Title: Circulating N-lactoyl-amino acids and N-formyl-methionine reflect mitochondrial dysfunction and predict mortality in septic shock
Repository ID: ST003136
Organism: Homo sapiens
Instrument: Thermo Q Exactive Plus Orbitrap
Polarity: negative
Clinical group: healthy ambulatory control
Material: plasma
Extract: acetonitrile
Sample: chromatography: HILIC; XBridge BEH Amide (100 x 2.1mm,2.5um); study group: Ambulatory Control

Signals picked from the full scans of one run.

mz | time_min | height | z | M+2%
197.155 | 1.45 | 1.1e7 | 1 | -
115.040 | 1.45 | 3.0e6 | 1 | -
144.045 | 1.45 | 2.7e6 | - | -
269.212 | 1.45 | 1.9e6 | 1 | -
112.986 | 1.45 | 1.7e6 | - | -
271.228 | 1.45 | 1.2e6 | 1 | -
73.030 | 1.45 | 1.2e6 | - | -
185.155 | 1.45 | 1.1e6 | - | -
181.992 | 1.47 | 1.8e7 | 1 | 4
101.061 | 1.47 | 3.4e6 | 1 | -
195.139 | 1.47 | 3.3e6 | 1 | -
267.197 | 1.47 | 1.0e6 | 1 | -
171.139 | 1.49 | 1.0e7 | 1 | -
205.123 | 1.49 | 5.4e6 | 1 | -
159.118 | 1.49 | 4.5e6 | 1 | -
864.576 | 1.49 | 2.6e6 | 1 | -
868.607 | 1.49 | 2.0e6 | 1 | 21
866.591 | 1.49 | 1.8e6 | 1 | -
421.223 | 1.49 | 1.8e6 | 1 | -
137.024 | 1.51 | 8.1e7 | 1 | 1
293.176 | 1.51 | 1.4e7 | 1 | 2
93.035 | 1.51 | 7.6e6 | 1 | -
183.139 | 1.51 | 6.1e6 | 1 | -
840.576 | 1.51 | 5.3e6 | 1 | -
241.181 | 1.51 | 3.0e6 | 1 | -
193.123 | 1.51 | 2.9e6 | 1 | -
157.087 | 1.51 | 2.5e6 | 1 | -
243.196 | 1.51 | 1.1e6 | 1 | -
236.105 | 1.51 | 9.1e5 | - | -
169.123 | 1.53 | 6.7e6 | 1 | -
748.529 | 1.53 | 2.3e6 | 1 | -
762.508 | 1.53 | 2.3e6 | 1 | -
750.544 | 1.53 | 1.9e6 | 1 | 13
239.165 | 1.53 | 1.9e6 | 1 | -
722.513 | 1.53 | 1.6e6 | 1 | 23
844.607 | 1.53 | 1.5e6 | 1 | 16
764.523 | 1.53 | 1.5e6 | 1 | -
746.514 | 1.53 | 1.3e6 | 1 | -
774.544 | 1.53 | 1.1e6 | 1 | -
816.576 | 1.55 | 4.3e6 | 1 | -
766.539 | 1.55 | 1.5e6 | 1 | -
157.102 | 1.55 | 1.2e6 | 1 | -
738.508 | 1.55 | 9.4e5 | 1 | -
157.123 | 1.57 | 6.9e6 | 1 | -
180.103 | 1.57 | 1.9e6 | 1 | -
483.181 | 1.59 | 4.0e6 | 1 | -
213.150 | 1.59 | 3.5e6 | 1 | -
215.165 | 1.59 | 3.1e6 | 1 | -
148.040 | 1.59 | 1.9e6 | 1 | -
167.108 | 1.59 | 1.8e6 | 1 | -
227.997 | 1.59 | 1.2e6 | 1 | -
185.118 | 1.59 | 1.2e6 | 1 | -
167.035 | 1.59 | 9.5e5 | - | -
241.087 | 1.61 | 3.4e8 | 1 | 1
165.092 | 1.61 | 1.4e7 | 1 | 39
143.108 | 1.61 | 1.2e7 | 1 | -
187.134 | 1.61 | 6.0e6 | 1 | -
885.550 | 1.61 | 2.4e6 | 1 | 21
280.622 | 1.61 | 2.0e6 | 2 | -
325.202 | 1.61 | 1.8e6 | 1 | -
211.134 | 1.61 | 1.3e6 | - | -
201.150 | 1.61 | 9.8e5 | - | -
107.050 | 1.61 | 9.2e5 | - | -
182.046 | 1.63 | 1.1e6 | 1 | -
129.056 | 1.65 | 9.6e7 | 1 | 1
101.061 | 1.65 | 2.8e6 | - | -
159.103 | 1.65 | 1.3e6 | 1 | -
358.076 | 1.65 | 1.1e6 | 1 | -
141.092 | 1.67 | 1.1e6 | - | -
247.082 | 1.67 | 1.1e6 | 1 | -
582.378 | 1.69 | 8.1e6 | 1 | 6
580.362 | 1.69 | 8.0e6 | 1 | -
602.347 | 1.69 | 3.2e6 | 1 | -
563.347 | 1.69 | 1.5e6 | 1 | -
565.363 | 1.69 | 1.5e6 | 1 | -
578.347 | 1.71 | 9.1e6 | 1 | -
537.331 | 1.71 | 4.6e6 | 1 | 5
524.278 | 1.71 | 2.1e6 | 1 | -
561.331 | 1.71 | 1.5e6 | 1 | -
554.347 | 1.73 | 2.6e7 | 1 | 5
500.279 | 1.73 | 2.8e6 | 1 | -
480.310 | 1.73 | 1.5e6 | 1 | 4
87.009 | 1.75 | 1.9e6 | - | -
478.294 | 1.75 | 9.5e5 | 1 | -
90.019 | 1.77 | 2.3e6 | - | -
476.278 | 1.77 | 1.3e6 | 1 | -
146.966 | 1.79 | 1.4e6 | - | -
115.040 | 1.81 | 1.1e6 | - | -
87.009 | 1.83 | 4.8e6 | 1 | 1
90.019 | 1.85 | 3.5e6 | - | -
114.020 | 1.85 | 1.2e6 | 1 | -
141.017 | 1.91 | 2.6e6 | - | -
115.040 | 1.93 | 1.7e7 | 1 | 1
155.002 | 1.95 | 1.7e6 | 1 | 4
115.076 | 2.01 | 1.6e6 | 1 | -
159.103 | 2.03 | 1.5e6 | 1 | -
151.040 | 2.03 | 1.5e6 | 1 | -
165.056 | 2.03 | 9.8e5 | 1 | -
80.917 | 2.07 | 7.8e6 | - | -
72.993 | 2.07 | 2.6e6 | - | -
